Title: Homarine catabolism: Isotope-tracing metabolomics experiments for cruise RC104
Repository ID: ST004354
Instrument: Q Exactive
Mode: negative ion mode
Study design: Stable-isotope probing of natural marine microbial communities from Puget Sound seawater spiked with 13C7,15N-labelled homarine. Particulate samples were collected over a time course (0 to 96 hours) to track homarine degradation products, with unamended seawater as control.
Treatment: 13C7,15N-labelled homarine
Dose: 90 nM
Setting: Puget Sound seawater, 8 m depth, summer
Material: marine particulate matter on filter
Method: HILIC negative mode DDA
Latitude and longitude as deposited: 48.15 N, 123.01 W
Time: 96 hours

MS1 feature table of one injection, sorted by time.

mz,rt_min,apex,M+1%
148.062,23.62,3.0e4,-
158.054,23.62,2.4e4,-
283.631,23.62,2.1e4,-
111.988,23.62,1.8e4,-
157.011,23.62,1.7e4,-
238.948,23.64,8.3e4,20
406.858,23.64,4.0e4,-
176.065,23.64,3.7e4,-
150.049,23.64,2.7e4,-
110.036,23.64,2.6e4,-
119.048,23.64,2.4e4,-
157.024,23.64,2.3e4,-
89.980,23.65,4.6e4,-
398.869,23.65,4.6e4,-
235.083,23.65,3.7e4,-
280.898,23.65,3.0e4,-
97.011,23.65,2.5e4,-
152.082,23.65,2.3e4,-
212.874,23.67,4.2e4,-
151.025,23.67,4.1e4,-
191.093,23.67,4.0e4,-
174.973,23.67,3.9e4,-
353.876,23.67,3.3e4,-
108.008,23.67,3.0e4,-
98.043,23.67,3.0e4,-
149.071,23.67,2.9e4,-
190.081,23.67,2.3e4,-
184.006,23.69,3.3e4,-
151.069,23.69,2.6e4,-
118.941,23.69,2.6e4,-
143.070,23.69,2.6e4,-
590.801,23.71,5.5e4,-
215.057,23.71,4.0e4,-
300.894,23.71,3.4e4,-
234.099,23.71,3.1e4,-
114.055,23.71,2.8e4,-
210.051,23.71,2.5e4,-
131.043,23.71,2.4e4,-
304.920,23.73,4.6e4,-
198.051,23.73,3.3e4,-
153.049,23.75,4.0e4,-
63.999,23.75,3.7e4,-
121.059,23.75,3.6e4,-
229.073,23.75,3.3e4,-
99.007,23.77,4.8e4,-
165.066,23.77,4.4e4,-
226.073,23.77,3.6e4,-
241.084,23.77,2.9e4,-
61.115,23.79,5.6e4,-
208.072,23.79,5.3e4,-
230.068,23.79,5.0e4,-
156.056,23.79,4.9e4,-
122.071,23.79,4.6e4,-
142.025,23.79,4.3e4,-
223.083,23.79,3.9e4,-
82.048,23.79,3.3e4,-
161.035,23.79,3.3e4,-
172.051,23.80,8.9e4,-
146.054,23.80,6.8e4,-
115.029,23.80,6.5e4,-
106.016,23.80,6.3e4,-
174.041,23.80,6.0e4,-
121.027,23.80,5.8e4,-
112.026,23.80,5.1e4,-
106.048,23.80,5.1e4,-
158.071,23.80,4.5e4,-
107.011,23.80,4.5e4,-
244.084,23.80,4.0e4,-
117.045,23.82,7.9e4,-
119.035,23.82,7.8e4,-
148.014,23.82,6.8e4,-
164.082,23.82,6.7e4,-
143.035,23.82,6.6e4,-
199.062,23.82,5.9e4,-
176.082,23.82,5.1e4,-
93.019,23.82,4.8e4,-
83.032,23.82,4.5e4,-
144.029,23.82,4.3e4,-
197.067,23.82,4.0e4,-
80.013,23.82,3.7e4,-
157.061,23.82,3.3e4,-
206.937,23.84,9.7e4,-
130.050,23.84,4.0e4,-
111.038,23.84,3.5e4,-
287.923,23.86,6.1e4,-
174.030,23.86,6.1e4,-
228.088,23.86,5.5e4,-
144.019,23.86,5.4e4,-
119.060,23.86,5.4e4,-
103.029,23.86,5.0e4,-
74.961,23.86,4.9e4,-
204.088,23.86,4.6e4,-
108.038,23.87,7.1e4,-
198.078,23.87,6.1e4,-
164.065,23.87,4.8e4,-
98.043,23.87,4.4e4,-
134.984,23.87,3.9e4,-
211.062,23.87,3.6e4,-
185.082,23.90,3.1e4,-
200.957,23.91,6.6e4,-
99.006,23.93,6.7e4,-
129.054,23.93,5.5e4,-
155.035,23.93,4.0e4,-
270.917,23.96,7.6e4,-
288.887,23.96,6.5e4,-
333.880,23.96,6.4e4,-
230.924,23.97,9.7e4,-
251.919,23.97,8.8e4,-
200.057,23.97,8.4e4,-
219.088,23.97,7.9e4,-
220.950,23.97,7.0e4,-
158.046,23.97,6.2e4,-
96.027,23.97,6.1e4,-
61.014,23.97,5.5e4,-
204.052,23.97,4.9e4,-
219.052,23.97,4.9e4,-
76.969,23.97,4.1e4,-
201.077,23.99,1.0e5,-
153.066,23.99,8.4e4,-
61.988,23.99,7.7e4,-
192.041,23.99,7.5e4,-
199.062,23.99,6.7e4,-
157.122,23.99,6.6e4,-
82.016,23.99,6.5e4,-
131.045,23.99,6.4e4,-
161.082,23.99,5.5e4,-
365.883,23.99,4.8e4,-
124.003,23.99,4.2e4,-
112.984,23.99,3.7e4,-
451.851,24.01,1.0e5,-
288.920,24.01,7.2e4,-
122.043,24.01,5.3e4,-
109.022,24.01,4.7e4,-
92.049,24.03,8.0e4,-
419.866,24.03,6.9e4,-
112.027,24.03,6.8e4,-
121.028,24.03,5.3e4,-
161.035,24.03,4.5e4,-
292.905,24.05,8.9e4,-
87.044,24.05,8.6e4,-
158.955,24.05,8.0e4,-
75.019,24.05,5.4e4,-
185.046,24.05,5.0e4,-
164.977,24.06,8.7e4,-
61.004,24.06,5.1e4,-
106.016,24.07,1.0e5,-
206.068,24.07,8.6e4,-
90.018,24.07,8.2e4,-
206.056,24.07,7.1e4,-
175.025,24.07,4.9e4,-
93.044,24.09,1.0e5,-
96.044,24.09,8.4e4,-
180.925,24.09,7.6e4,-
133.059,24.09,7.6e4,-
323.898,24.09,4.8e4,-
115.039,24.10,8.3e4,-
463.848,24.10,8.2e4,-
134.972,24.10,5.5e4,-
80.024,24.12,1.1e5,-
163.050,24.12,1.0e5,-
142.061,24.12,9.0e4,-
198.078,24.12,8.8e4,-
188.046,24.12,7.1e4,-
162.423,24.12,5.5e4,-
188.057,24.14,1.1e5,-
284.905,24.14,9.1e4,-
192.077,24.14,8.3e4,-
61.998,24.14,7.9e4,-
205.159,24.14,6.0e4,-
138.038,24.14,6.0e4,-
261.917,24.14,5.7e4,-
146.071,24.15,1.0e5,-
92.013,24.15,8.1e4,-
135.066,24.17,1.1e5,-
172.062,24.17,9.6e4,-
91.021,24.17,9.6e4,-
160.062,24.17,9.0e4,-
169.061,24.17,9.0e4,-
153.041,24.17,8.2e4,-
163.025,24.17,6.8e4,-
141.000,24.19,1.0e5,-
147.019,24.19,9.9e4,-
157.061,24.19,7.3e4,-
107.037,24.19,6.5e4,-
184.006,24.19,6.1e4,-
208.072,24.19,5.7e4,-
643.797,24.21,9.3e4,-
192.041,24.21,9.3e4,-
114.030,24.21,8.9e4,-
144.019,24.21,8.5e4,-
96.027,24.21,6.1e4,-
233.067,24.21,5.9e4,-
549.817,24.23,1.0e5,-
590.801,24.23,1.0e5,-
258.909,24.24,9.5e4,-
124.982,24.24,6.1e4,-
189.958,24.25,1.0e5,-
61.003,24.25,9.9e4,-
420.877,24.25,5.9e4,-
93.027,24.26,1.0e5,-
128.045,24.26,9.6e4,-
112.998,24.26,8.6e4,-
178.025,24.26,8.2e4,-
354.891,24.26,8.1e4,-
749.759,24.29,1.0e5,-
121.028,24.29,9.7e4,-
109.014,24.29,9.0e4,-
674.777,24.29,8.7e4,-
142.040,24.29,8.2e4,-
144.029,24.29,7.9e4,-
99.007,24.29,6.5e4,-
449.860,24.30,9.1e4,-
92.049,24.30,9.0e4,-
238.913,24.30,8.8e4,-
214.073,24.30,8.8e4,-
157.122,24.30,6.8e4,-
162.423,24.31,9.6e4,-
694.805,24.31,9.6e4,-
580.312,24.31,9.1e4,-
80.013,24.31,8.9e4,-
85.028,24.31,8.7e4,-
163.498,24.33,8.9e4,-
115.029,24.33,6.8e4,-
633.294,24.33,6.8e4,-
108.027,24.34,1.1e5,-
140.034,24.34,9.1e4,-
244.084,24.34,8.4e4,-
207.052,24.36,9.3e4,-
383.889,24.36,7.4e4,-
147.055,24.36,6.1e4,-
135.038,24.37,1.1e5,-
190.073,24.37,1.1e5,-
195.052,24.37,9.1e4,-
148.014,24.37,8.6e4,-
632.806,24.37,8.4e4,-
114.030,24.37,7.8e4,-
655.286,24.37,7.3e4,-
162.997,24.37,7.2e4,-
168.077,24.39,1.1e5,-
112.998,24.39,1.1e5,-
157.061,24.39,9.1e4,-
206.068,24.39,9.0e4,-
486.854,24.39,7.0e4,-
112.022,24.39,6.5e4,-
454.351,24.40,1.0e5,-
134.972,24.40,8.9e4,-
151.025,24.40,8.5e4,-
229.829,24.40,7.6e4,-
109.985,24.40,7.5e4,-
117.045,24.42,7.5e4,-
61.998,24.42,6.3e4,-
196.072,24.43,1.1e5,-
376.881,24.43,1.1e5,-
93.044,24.43,1.0e5,-
342.389,24.43,1.0e5,-
258.909,24.43,9.2e4,-
165.077,24.43,8.3e4,-
527.330,24.43,7.5e4,-
192.077,24.43,7.4e4,-
123.718,24.43,6.1e4,-
390.869,24.44,1.1e5,-
238.913,24.46,1.0e5,-
61.009,24.46,9.5e4,-
66.017,24.47,1.1e5,-
420.877,24.47,1.1e5,-
206.056,24.47,9.6e4,-
147.019,24.47,7.9e4,-
609.788,24.47,7.5e4,-
500.815,24.47,7.4e4,-
219.088,24.47,7.4e4,-
162.921,24.47,6.6e4,-
138.019,24.49,1.1e5,-
705.797,24.49,1.1e5,-
548.828,24.49,1.1e5,-
160.953,24.49,9.9e4,-
416.899,24.49,9.6e4,-
129.975,24.49,8.7e4,-
104.034,24.49,8.5e4,-
549.318,24.50,1.0e5,-
151.014,24.52,8.1e4,-
556.805,24.54,9.5e4,-
622.316,24.54,9.4e4,-
151.957,24.54,8.4e4,-
251.421,24.54,7.5e4,-
203.986,24.56,8.9e4,-
158.955,24.58,1.1e5,-
216.088,24.58,9.5e4,-
87.027,24.58,6.9e4,-
192.041,24.59,9.5e4,-
134.972,24.59,8.5e4,-
153.041,24.62,1.0e5,-
195.052,24.62,1.0e5,-
220.083,24.62,7.7e4,-
130.013,24.65,1.0e5,-
486.855,24.65,9.9e4,-
126.038,24.67,1.1e5,-
125.071,24.68,1.0e5,-
138.038,24.68,7.4e4,-
190.073,24.69,8.2e4,-
727.760,24.71,1.1e5,-
232.084,24.71,8.2e4,-
261.918,24.71,7.4e4,-
736.796,24.72,1.1e5,-
151.957,24.72,8.9e4,-
271.914,24.74,9.7e4,-
574.819,24.76,8.4e4,-
206.068,24.76,6.8e4,-
311.906,24.77,1.1e5,-
434.843,24.77,9.4e4,-
109.985,24.79,1.1e5,-
188.057,24.79,1.1e5,-
489.853,24.79,9.3e4,-
496.834,24.79,8.3e4,-
124.003,24.79,7.7e4,-
390.869,24.80,1.1e5,-
866.714,24.81,1.1e5,-
162.921,24.81,7.0e4,-
153.066,24.83,1.1e5,-
203.986,24.83,1.0e5,-
163.498,24.84,1.1e5,-
409.356,24.84,9.8e4,-
390.378,24.86,9.7e4,-
274.926,24.86,8.3e4,-
143.990,24.89,9.6e4,-
134.972,24.89,9.1e4,-
